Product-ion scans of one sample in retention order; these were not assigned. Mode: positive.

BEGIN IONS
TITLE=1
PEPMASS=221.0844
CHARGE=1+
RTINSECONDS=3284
44.9320 4
56.9600 5
72.9851 22
75.0620 8
91.0981 25
92.9630 14
121.1370 5
148.9680 100
176.9841 8
208.8780 9
END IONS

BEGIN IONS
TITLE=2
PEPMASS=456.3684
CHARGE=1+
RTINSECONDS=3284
74.0210 14
88.0570 9
102.1200 100
277.1060 3
334.7920 3
356.3481 3
356.7650 6
357.2890 3
386.8060 2
400.7971 3
END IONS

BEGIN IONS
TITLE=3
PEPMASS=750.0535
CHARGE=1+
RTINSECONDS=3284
89.0490 58
102.0510 100
386.8480 25
398.7480 36
442.6660 33
466.8101 39
508.9840 74
539.9840 58
555.2391 46
733.2750 28
END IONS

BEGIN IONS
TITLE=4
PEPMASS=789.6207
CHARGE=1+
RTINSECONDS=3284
86.0070 4
125.1030 1
183.9230 100
185.1100 19
186.0520 3
428.2320 1
494.7730 1
END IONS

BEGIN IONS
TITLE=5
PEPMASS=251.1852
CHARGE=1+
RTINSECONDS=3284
57.0160 43
58.9730 100
59.9361 15
81.0410 15
100.9751 41
102.0810 70
196.0820 57
224.0351 16
234.0231 59
235.1010 99
END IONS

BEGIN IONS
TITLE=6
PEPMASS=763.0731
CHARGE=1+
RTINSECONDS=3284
103.0640 79
286.2940 56
382.1331 47
468.9300 46
510.9670 54
537.9451 100
557.7030 51
567.9221 59
619.9061 52
620.8440 48
END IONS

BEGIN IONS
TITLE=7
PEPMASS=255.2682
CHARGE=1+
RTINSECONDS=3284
54.9510 47
56.9640 100
69.0330 57
84.9980 22
95.0670 32
114.0500 35
121.1271 16
141.9660 48
153.0280 16
199.0870 15
END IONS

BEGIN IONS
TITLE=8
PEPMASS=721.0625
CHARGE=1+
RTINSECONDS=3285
88.1140 100
284.0360 16
306.1520 15
386.7480 17
427.0410 14
445.8000 12
474.0180 13
512.7581 19
527.0850 13
554.9300 13
END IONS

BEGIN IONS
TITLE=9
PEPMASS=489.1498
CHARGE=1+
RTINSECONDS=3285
72.9520 29
74.0060 77
104.9611 100
123.0100 57
148.8371 22
400.8300 21
401.1920 28
405.1700 23
411.0280 63
418.8780 59
END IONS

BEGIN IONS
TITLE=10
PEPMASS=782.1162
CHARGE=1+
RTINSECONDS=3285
86.0291 4
184.0511 100
384.7500 3
426.7950 5
468.7001 4
469.1490 4
510.9180 9
525.8060 6
552.9590 28
584.9760 15
END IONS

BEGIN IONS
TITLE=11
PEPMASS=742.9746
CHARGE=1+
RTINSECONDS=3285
383.8871 27
411.7660 45
426.7170 31
453.7910 25
468.9740 25
482.8920 26
495.7800 55
510.9071 65
537.9200 100
619.8840 95
END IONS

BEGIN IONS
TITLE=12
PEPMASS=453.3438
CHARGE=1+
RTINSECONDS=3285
70.9541 4
210.0780 11
226.1231 5
326.3830 3
336.2451 5
355.7211 3
383.8890 3
411.2370 6
435.3780 41
453.3490 100
END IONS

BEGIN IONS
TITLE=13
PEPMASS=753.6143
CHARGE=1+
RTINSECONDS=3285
109.0800 2
184.0511 100
185.0220 25
186.0841 15
354.9810 3
421.2060 2
549.6360 2
551.1350 2
570.6180 4
572.4590 2
END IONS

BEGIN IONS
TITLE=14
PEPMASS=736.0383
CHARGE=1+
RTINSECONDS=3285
74.1090 52
88.0850 18
102.1130 100
383.9100 23
509.8711 47
524.9110 35
552.0150 49
584.0100 18
620.8400 22
657.9470 29
END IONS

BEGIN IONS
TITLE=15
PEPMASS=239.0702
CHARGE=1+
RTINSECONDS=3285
44.9081 31
56.9281 25
73.0170 32
89.0630 29
91.1030 45
102.1030 16
105.0020 19
133.0160 11
221.1110 68
239.0721 100
END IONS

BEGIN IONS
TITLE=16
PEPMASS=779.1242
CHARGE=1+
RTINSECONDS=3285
102.0750 79
385.8871 45
429.7170 66
472.1931 44
512.7720 46
513.9980 62
549.8151 76
580.9730 44
582.0590 97
718.8901 100
END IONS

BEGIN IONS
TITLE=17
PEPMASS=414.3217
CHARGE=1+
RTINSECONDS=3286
59.9880 15
88.1060 9
100.9171 4
102.1311 100
103.0730 4
110.9541 3
129.0660 4
308.2970 12
356.9180 3
396.3120 3
END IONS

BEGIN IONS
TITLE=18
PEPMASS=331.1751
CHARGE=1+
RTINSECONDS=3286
54.9100 9
56.9930 12
91.0090 15
99.0200 100
116.9910 8
228.8060 7
229.1470 10
270.8440 11
271.1730 9
313.1371 11
END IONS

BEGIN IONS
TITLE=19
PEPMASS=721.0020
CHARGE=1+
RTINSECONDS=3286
357.8400 49
367.7120 73
442.9390 70
498.9160 55
526.9641 100
547.8600 56
553.1200 42
555.0630 81
560.0430 55
584.0810 57
END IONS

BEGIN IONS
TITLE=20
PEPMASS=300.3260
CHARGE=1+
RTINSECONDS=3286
56.9720 100
70.9901 28
85.0800 23
88.9020 26
97.0270 25
109.0351 18
114.0240 20
239.9041 20
257.9961 15
282.1431 35
END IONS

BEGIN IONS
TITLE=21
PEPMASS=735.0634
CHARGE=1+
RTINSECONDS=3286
74.0060 43
102.1301 82
354.9940 20
382.7970 26
466.8251 29
508.8500 55
523.7820 27
524.2170 22
550.9081 100
619.7001 29
END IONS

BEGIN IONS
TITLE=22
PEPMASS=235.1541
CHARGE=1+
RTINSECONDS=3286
56.9721 96
81.0410 4
95.0340 8
101.1230 7
123.0500 9
175.0270 5
179.1330 100
180.0380 4
217.1680 5
218.1461 4
END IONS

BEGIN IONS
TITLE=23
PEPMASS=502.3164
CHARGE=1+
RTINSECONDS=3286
74.9510 5
87.0420 4
88.1120 100
102.0850 4
133.0361 5
158.9990 3
193.1870 3
231.0580 4
340.9330 5
386.3160 3
END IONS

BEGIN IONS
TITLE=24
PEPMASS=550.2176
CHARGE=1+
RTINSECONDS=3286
222.9470 6
224.9951 5
240.0630 6
240.9460 7
297.0740 5
356.7480 30
384.7650 100
426.8401 66
468.8930 40
510.9231 15
END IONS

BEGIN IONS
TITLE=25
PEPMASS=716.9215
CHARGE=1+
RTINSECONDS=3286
385.7400 43
399.7440 33
400.6990 25
426.7650 44
427.7090 73
470.0080 34
484.8940 41
511.9740 100
579.9550 74
606.9980 50
END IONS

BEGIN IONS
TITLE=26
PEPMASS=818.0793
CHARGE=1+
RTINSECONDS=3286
356.7691 18
384.8581 38
468.9081 26
484.8860 21
495.9951 22
510.7080 22
525.8720 53
526.9980 30
552.8981 100
584.9930 22
END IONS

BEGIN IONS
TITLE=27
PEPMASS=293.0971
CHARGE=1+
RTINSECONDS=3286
57.0171 10
101.0350 100
121.0820 6
122.9830 47
137.1091 6
149.0000 30
163.1170 8
197.0390 9
215.0901 5
237.0510 5
END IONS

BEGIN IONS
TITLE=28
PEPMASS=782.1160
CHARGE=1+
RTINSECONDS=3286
88.0870 39
88.9400 4
184.0311 100
185.1330 4
427.7861 4
513.0200 5
526.8611 4
527.8760 8
554.8521 11
586.9561 4
END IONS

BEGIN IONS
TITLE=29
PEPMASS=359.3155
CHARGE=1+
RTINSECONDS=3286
54.9571 6
56.9851 6
71.0061 6
81.0691 7
97.0131 7
99.1240 100
100.0640 41
226.0511 7
270.0731 18
341.3630 5
END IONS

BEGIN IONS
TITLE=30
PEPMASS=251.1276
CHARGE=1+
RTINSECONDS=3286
58.9170 100
95.0420 11
98.9351 24
120.0360 9
149.0161 23
153.1371 6
174.9760 4
177.0650 3
233.0890 7
251.1270 39
END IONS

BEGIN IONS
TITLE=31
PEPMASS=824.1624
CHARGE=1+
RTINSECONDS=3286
375.7570 17
468.7281 31
483.6570 19
510.8571 68
525.7531 42
552.6931 30
553.0580 100
585.0530 45
723.8141 17
729.6890 46
END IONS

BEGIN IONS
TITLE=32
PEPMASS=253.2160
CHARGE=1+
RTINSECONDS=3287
56.9761 85
68.9681 24
81.0931 28
83.0760 22
95.0870 22
98.9050 100
123.1101 33
141.1510 58
197.1440 66
228.9731 24
END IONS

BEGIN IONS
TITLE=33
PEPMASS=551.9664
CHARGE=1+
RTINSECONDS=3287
221.0360 31
223.0280 24
239.0520 47
241.0590 24
355.7061 44
371.1530 20
383.9991 69
425.8680 100
467.8930 72
509.9211 29
END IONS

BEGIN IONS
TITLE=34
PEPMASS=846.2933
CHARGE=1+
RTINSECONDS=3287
148.9961 31
166.8831 20
221.1260 60
224.8940 23
225.2110 32
226.9930 18
239.1120 100
299.0781 34
511.7001 17
748.9470 18
END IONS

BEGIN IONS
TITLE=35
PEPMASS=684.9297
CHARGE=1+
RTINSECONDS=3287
239.1091 34
340.8860 33
355.0351 22
356.0410 63
358.8450 43
359.1721 40
360.0240 95
429.1340 35
430.0190 100
518.7260 21
END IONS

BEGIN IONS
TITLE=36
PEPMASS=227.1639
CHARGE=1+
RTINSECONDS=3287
54.9370 100
56.9280 4
69.0140 3
73.0031 20
83.1161 50
100.0710 5
107.1151 3
109.0850 3
121.0820 2
209.1470 4
END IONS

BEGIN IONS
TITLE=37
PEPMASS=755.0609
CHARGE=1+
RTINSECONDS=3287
184.0830 100
185.1050 19
401.7570 13
484.8081 20
507.0690 16
513.1511 15
518.9351 12
549.9760 24
555.0110 22
634.7891 17
END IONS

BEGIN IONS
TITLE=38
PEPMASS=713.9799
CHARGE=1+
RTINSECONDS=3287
354.8250 33
382.7161 77
424.7231 59
466.8251 64
508.8671 100
512.9180 49
540.9460 34
562.7690 29
576.8690 47
603.9590 36
END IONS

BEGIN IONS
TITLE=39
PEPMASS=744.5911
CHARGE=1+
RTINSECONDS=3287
184.1010 100
413.8030 22
455.6780 14
497.6700 13
512.8200 19
539.9580 29
603.5580 45
604.0280 14
621.8840 37
744.5801 19
END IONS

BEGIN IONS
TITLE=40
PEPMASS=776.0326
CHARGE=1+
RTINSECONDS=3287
384.7300 59
426.8531 66
468.8760 70
483.8920 37
510.9821 100
514.7971 63
542.9431 75
578.9171 77
606.0320 47
716.0470 68
END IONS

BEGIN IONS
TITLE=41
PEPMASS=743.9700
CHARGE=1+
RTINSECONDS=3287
399.7130 16
412.7320 44
427.6960 38
454.8310 49
469.9370 34
496.7460 56
511.9490 79
539.0211 100
578.9210 15
620.9470 97
END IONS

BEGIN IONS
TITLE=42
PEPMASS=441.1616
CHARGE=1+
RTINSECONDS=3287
88.0730 4
98.9941 100
102.0970 12
122.9710 3
180.9701 4
352.1260 38
354.7160 4
357.0570 10
381.2870 3
398.8360 7
END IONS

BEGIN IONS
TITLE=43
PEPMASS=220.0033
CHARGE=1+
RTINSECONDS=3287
77.0170 19
94.9781 100
96.0741 95
105.1230 31
106.0260 18
140.9901 30
142.0180 46
159.9990 24
164.1280 17
178.0000 80
END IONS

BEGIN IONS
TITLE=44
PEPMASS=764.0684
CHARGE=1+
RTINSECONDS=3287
88.0790 100
385.8750 14
412.9790 25
454.7371 12
485.0630 13
524.1130 15
525.5240 13
538.8890 24
578.7451 14
620.8591 98
END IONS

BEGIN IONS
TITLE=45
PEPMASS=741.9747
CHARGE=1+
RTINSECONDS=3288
102.0881 30
184.0931 63
185.0451 24
409.8411 51
451.8610 48
493.8170 65
508.9010 26
523.0400 33
535.9930 100
618.0131 80
END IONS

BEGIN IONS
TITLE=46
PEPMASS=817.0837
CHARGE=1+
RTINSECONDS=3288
184.0300 100
185.0420 31
383.8160 33
441.7850 28
467.7750 52
482.6980 29
487.0100 32
509.7420 61
536.9131 32
552.0151 74
END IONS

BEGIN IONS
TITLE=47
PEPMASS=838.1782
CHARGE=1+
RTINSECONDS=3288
102.0910 100
184.0680 50
384.6801 15
410.1530 12
426.8130 18
469.0110 14
510.9680 22
553.0641 24
584.9971 28
602.9280 11
END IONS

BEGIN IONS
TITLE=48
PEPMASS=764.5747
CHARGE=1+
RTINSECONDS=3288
103.1350 70
123.1170 45
429.3220 48
477.1461 92
491.4400 57
495.3170 63
513.8071 45
551.3450 43
608.3350 78
624.4820 100
END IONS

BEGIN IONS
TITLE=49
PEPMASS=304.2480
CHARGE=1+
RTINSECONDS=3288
69.0060 100
81.0020 15
85.0790 9
99.0390 31
113.0281 21
143.0360 11
199.1811 34
215.2300 26
244.0880 9
258.2390 8
END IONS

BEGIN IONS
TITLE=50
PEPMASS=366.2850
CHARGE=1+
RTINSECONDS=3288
56.9081 51
58.9700 26
83.0400 12
88.1040 100
95.0220 11
97.0950 11
101.0960 48
123.1351 14
156.9481 20
349.3250 13
END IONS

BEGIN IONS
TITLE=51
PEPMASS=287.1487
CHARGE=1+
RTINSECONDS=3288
56.9170 22
69.0420 43
99.0880 100
111.0860 41
124.9230 13
135.0770 14
160.8911 10
163.0161 13
230.9991 11
269.2241 19
END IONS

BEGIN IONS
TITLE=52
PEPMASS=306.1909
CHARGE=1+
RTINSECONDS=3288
69.0531 7
72.9811 14
88.0680 89
95.0530 5
98.9760 100
113.1240 6
164.9161 5
201.0430 5
246.0930 6
288.1861 7
END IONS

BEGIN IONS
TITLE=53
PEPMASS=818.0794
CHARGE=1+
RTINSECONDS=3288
356.8221 29
387.0360 68
428.6870 31
429.2830 27
485.7720 80
496.0831 28
498.0261 32
512.8130 49
527.9120 49
554.9220 100
END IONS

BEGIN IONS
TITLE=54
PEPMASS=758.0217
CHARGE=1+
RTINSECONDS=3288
184.9830 39
355.6860 44
383.8150 100
425.8121 49
467.0180 41
467.8990 55
494.7760 34
509.8000 78
524.9061 77
551.9850 82
END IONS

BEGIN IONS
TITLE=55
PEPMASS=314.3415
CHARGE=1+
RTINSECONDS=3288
54.9151 95
79.0821 5
81.0540 42
91.0910 90
92.0070 51
99.0650 14
148.9790 34
149.9691 26
225.1030 100
226.1131 5
END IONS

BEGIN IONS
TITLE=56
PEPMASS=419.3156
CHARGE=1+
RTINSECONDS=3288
56.9350 34
71.0440 40
85.0501 14
149.0020 27
150.0530 20
166.9940 13
171.1690 100
172.1410 73
283.3121 16
403.3670 17
END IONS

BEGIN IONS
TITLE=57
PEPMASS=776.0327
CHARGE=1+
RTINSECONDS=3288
102.1220 37
386.8191 42
428.8270 39
470.8391 40
485.7970 34
512.9930 84
544.9100 76
580.9910 62
608.0720 39
718.0230 100
END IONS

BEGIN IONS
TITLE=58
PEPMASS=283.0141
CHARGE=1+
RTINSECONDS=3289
88.1021 36
142.0880 100
211.0030 1
END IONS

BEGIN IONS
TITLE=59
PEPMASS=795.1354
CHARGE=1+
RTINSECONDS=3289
183.9620 55
185.1511 30
427.0720 37
483.0970 27
524.8470 38
551.9661 100
552.5710 47
553.0740 41
583.9340 39
585.5470 26
END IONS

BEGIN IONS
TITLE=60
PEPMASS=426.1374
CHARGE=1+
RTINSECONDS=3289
87.9850 7
101.0310 20
228.9610 74
271.0370 46
349.0390 13
354.7981 5
355.8250 100
369.4011 4
369.8250 7
383.7501 23
END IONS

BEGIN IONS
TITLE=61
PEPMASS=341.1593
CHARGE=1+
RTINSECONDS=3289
54.9600 13
56.9950 14
71.0610 13
72.9820 68
74.9180 4
80.9800 6
91.0380 57
95.1270 7
99.0360 100
325.0100 16
END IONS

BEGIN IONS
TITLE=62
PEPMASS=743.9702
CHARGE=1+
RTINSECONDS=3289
88.0721 23
286.3200 41
414.8361 32
456.8600 40
498.8070 43
512.8900 16
513.7640 46
539.8090 20
540.8420 100
622.9460 98
END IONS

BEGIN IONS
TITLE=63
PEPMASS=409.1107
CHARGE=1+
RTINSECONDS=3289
68.9690 5
101.0550 9
111.0600 6
217.1990 4
229.0240 100
271.0020 67
352.7281 8
354.7600 6
381.2240 5
382.7360 5
END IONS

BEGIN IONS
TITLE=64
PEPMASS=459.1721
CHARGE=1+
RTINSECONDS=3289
149.0181 57
221.1510 55
222.0290 63
225.0980 100
226.0011 85
239.0660 78
239.9130 55
299.0851 62
299.8660 55
383.3020 60
END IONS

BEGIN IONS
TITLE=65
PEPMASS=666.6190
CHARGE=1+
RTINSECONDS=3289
95.0850 20
184.2171 14
202.0250 12
243.2401 14
369.3620 100
370.1620 19
371.1980 28
384.7501 11
426.4030 12
632.4230 11
END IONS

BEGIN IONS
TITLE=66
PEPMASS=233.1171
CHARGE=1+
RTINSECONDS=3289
57.0181 100
58.9530 21
69.0930 22
94.9890 22
107.1110 17
121.1050 21
135.1310 17
177.0280 35
178.0700 21
215.1520 26
END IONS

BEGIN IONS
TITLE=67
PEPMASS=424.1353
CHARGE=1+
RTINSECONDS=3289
88.0781 11
89.0790 7
99.0970 100
101.0491 9
102.0370 8
177.0471 8
238.9670 11
353.7480 67
355.3231 9
381.6960 15
END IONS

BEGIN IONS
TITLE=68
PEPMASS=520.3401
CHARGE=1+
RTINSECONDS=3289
85.0811 5
88.0550 14
102.0790 100
104.1011 23
148.9940 4
184.0180 48
298.8310 4
299.1730 3
300.0260 7
345.9560 4
END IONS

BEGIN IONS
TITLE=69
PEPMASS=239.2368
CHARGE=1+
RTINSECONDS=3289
56.9511 70
73.0070 69
89.0540 55
91.0431 100
105.0590 62
123.0790 28
133.1130 33
163.0910 25
220.9310 90
221.2521 83
END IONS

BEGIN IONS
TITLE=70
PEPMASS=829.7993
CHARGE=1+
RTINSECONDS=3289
94.9510 5
184.0371 46
225.0800 10
299.1671 10
523.4901 52
524.0280 5
570.5480 100
570.9260 48
572.4180 5
646.5690 6
END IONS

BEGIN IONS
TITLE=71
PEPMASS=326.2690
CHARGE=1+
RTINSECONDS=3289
56.9971 12
59.0220 36
85.0530 9
88.1220 15
89.0580 7
117.0770 9
183.0230 11
242.0101 100
266.3100 6
284.2850 6
END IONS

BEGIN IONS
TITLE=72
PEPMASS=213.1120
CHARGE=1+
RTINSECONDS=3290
54.9450 41
56.9421 80
68.9721 100
81.0800 28
96.9960 30
99.0001 64
111.0730 30
127.1521 28
157.0361 26
171.0091 25
END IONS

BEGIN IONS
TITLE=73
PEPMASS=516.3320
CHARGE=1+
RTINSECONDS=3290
85.0931 8
88.0011 17
89.0290 4
102.0821 100
119.0560 15
129.1311 2
327.1320 5
355.1901 6
415.2140 4
498.4520 2
END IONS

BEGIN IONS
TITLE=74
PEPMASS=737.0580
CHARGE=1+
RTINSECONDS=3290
102.0600 40
384.8630 36
426.8510 55
468.7950 43
483.8231 22
510.8810 75
525.8940 54
552.9041 100
619.9651 23
658.9910 32
END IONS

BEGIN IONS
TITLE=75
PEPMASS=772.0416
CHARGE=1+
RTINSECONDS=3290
149.0060 25
167.0440 24
221.0650 86
225.0100 79
238.9630 100
295.1580 58
298.9871 52
369.1351 44
464.9350 19
490.1141 18
END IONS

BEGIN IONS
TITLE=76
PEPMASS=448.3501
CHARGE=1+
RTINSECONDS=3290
71.0250 24
84.9820 21
88.0570 16
102.1240 16
148.9690 100
149.9281 38
166.8580 20
359.9650 27
361.8900 20
362.1910 24
END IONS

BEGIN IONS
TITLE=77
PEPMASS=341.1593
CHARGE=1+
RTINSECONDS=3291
54.9580 15
56.9801 57
71.0990 21
73.0180 100
74.0301 25
91.0001 83
92.0660 31
99.0810 97
100.0570 50
326.0181 54
END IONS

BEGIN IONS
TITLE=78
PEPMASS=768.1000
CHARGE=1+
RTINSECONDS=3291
90.9421 21
102.0810 34
184.0590 79
356.3300 19
426.6911 23
468.7090 27
510.6750 25
552.5840 22
552.9760 100
584.8310 77
END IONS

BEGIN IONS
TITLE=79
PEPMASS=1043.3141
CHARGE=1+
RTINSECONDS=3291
356.8081 18
384.6990 28
385.1440 24
425.8150 19
427.0230 25
468.8610 45
510.8730 84
526.0880 19
552.9790 100
585.0550 16
END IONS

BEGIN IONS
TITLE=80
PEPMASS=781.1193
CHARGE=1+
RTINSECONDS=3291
88.0400 100
184.0140 9
509.9090 20
550.9750 8
551.9670 42
556.8190 15
583.9321 35
598.3590 8
598.7120 13
722.5380 14
END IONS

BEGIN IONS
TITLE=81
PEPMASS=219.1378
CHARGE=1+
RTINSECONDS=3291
54.9010 7
70.0401 3
82.9690 4
100.0711 100
101.1280 6
111.0101 8
112.0860 10
130.0430 5
155.9830 16
174.1140 11
END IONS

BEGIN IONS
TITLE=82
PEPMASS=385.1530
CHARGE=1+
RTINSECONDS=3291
73.0790 26
148.9610 24
167.0931 21
221.1331 25
225.0441 52
226.1160 33
227.0330 100
241.0360 35
301.1000 27
358.9691 39
END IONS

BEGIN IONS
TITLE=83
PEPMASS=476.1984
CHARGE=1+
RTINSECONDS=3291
88.1211 87
142.0790 100
168.0631 36
225.0721 38
227.0170 65
239.1860 33
241.1250 47
241.9770 33
298.1911 43
372.1490 53
END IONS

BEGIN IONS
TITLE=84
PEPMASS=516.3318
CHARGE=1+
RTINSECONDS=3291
73.0391 27
102.1150 100
103.0890 21
119.1570 17
120.0850 18
149.0430 13
221.1050 52
225.0800 99
239.1230 92
355.1930 13
END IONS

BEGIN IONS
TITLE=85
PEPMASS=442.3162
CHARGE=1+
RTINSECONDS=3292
58.9541 68
59.9330 92
73.9621 23
99.0150 100
99.9940 25
116.8980 35
159.0541 15
351.0860 17
353.2870 26
372.3631 15
END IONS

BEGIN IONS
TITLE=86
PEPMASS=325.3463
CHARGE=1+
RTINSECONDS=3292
56.9281 100
69.0050 33
71.0730 35
83.0981 77
84.9701 19
96.9940 34
148.9551 26
240.9801 20
247.0561 24
307.2811 22
END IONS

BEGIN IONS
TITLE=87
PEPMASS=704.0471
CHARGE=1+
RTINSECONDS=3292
184.1530 100
357.1171 63
384.6550 73
401.1930 60
468.9140 91
469.6971 40
510.7921 67
538.7740 37
552.9921 83
620.8780 44
END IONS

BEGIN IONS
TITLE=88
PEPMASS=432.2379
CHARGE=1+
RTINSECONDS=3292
74.0230 17
98.9540 12
107.1211 7
119.1160 100
127.0610 7
133.0940 11
135.0100 40
359.9530 7
362.1131 17
414.0451 9
END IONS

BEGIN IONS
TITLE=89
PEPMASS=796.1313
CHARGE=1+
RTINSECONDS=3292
103.1421 25
184.0240 100
468.8531 21
483.8930 16
510.8880 23
525.8071 39
552.9910 100
554.0920 14
584.9910 69
653.0171 23
END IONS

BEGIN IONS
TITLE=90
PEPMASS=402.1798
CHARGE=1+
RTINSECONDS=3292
99.0031 100
100.0690 39
221.2070 22
222.0800 33
225.0871 56
226.0110 59
239.0430 36
240.0450 47
296.0970 53
299.9730 24
END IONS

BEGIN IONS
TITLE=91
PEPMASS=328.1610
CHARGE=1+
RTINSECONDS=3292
56.9500 11
73.0950 9
91.0680 8
98.9470 17
102.1330 6
221.0880 89
225.1990 24
233.8741 8
239.0880 100
243.9061 7
END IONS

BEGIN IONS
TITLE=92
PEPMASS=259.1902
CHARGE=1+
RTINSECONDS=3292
54.9360 54
56.9070 60
80.9900 45
94.9430 48
111.0840 87
122.9131 100
129.0370 38
147.0270 93
175.1011 63
217.1150 51
END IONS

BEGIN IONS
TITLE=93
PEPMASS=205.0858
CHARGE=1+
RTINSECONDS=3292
88.0451 39
119.1160 63
133.0590 47
135.1041 39
148.9450 39
150.0790 100
159.9940 61
177.8740 79
188.0940 55
191.1121 43
END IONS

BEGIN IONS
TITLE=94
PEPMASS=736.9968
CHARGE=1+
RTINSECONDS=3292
426.8130 30
468.7480 43
469.1350 31
483.8320 23
510.7550 59
525.8880 35
552.9800 100
584.9370 45
619.8340 20
658.7560 24
END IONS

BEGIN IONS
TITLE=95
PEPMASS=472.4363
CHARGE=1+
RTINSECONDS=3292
70.9940 17
88.0980 100
102.1391 99
231.0720 25
356.8900 64
360.4241 16
360.8921 25
372.3160 16
402.4041 29
403.3880 17
END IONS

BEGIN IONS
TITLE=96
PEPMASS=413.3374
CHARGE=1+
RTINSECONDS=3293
74.0330 59
85.0710 67
101.1041 54
129.0871 59
147.0500 98
249.1980 83
267.2170 58
295.2140 44
357.3750 100
357.9210 85
END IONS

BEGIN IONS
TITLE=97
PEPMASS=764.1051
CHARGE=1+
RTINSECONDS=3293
412.7211 28
443.1610 20
469.4590 25
484.0280 30
496.8931 22
511.7540 31
539.3060 24
578.8010 21
611.8580 17
620.9140 100
END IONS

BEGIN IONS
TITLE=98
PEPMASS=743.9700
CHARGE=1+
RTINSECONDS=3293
183.9050 100
455.7061 21
457.8000 20
471.7020 23
499.7920 49
514.8570 34
540.9210 20
541.6260 26
541.9670 43
623.7261 45
END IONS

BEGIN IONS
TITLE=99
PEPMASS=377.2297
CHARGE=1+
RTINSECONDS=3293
57.0851 4
59.9471 4
88.0930 8
102.0981 100
167.1531 3
184.9571 4
318.2080 5
335.1610 6
336.0520 19
336.3940 7
END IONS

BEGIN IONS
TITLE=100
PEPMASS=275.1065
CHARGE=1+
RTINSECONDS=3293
71.0700 11
81.1090 11
105.0741 100
107.1260 14
109.1211 20
121.1190 13
162.9931 11
187.1650 12
196.9371 49
205.1220 13
END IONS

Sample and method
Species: Homo sapiens
Mass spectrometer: Orbitrap Eclipse
Material: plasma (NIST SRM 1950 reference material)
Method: MS/MS in quadrupole linear ion trap
Title: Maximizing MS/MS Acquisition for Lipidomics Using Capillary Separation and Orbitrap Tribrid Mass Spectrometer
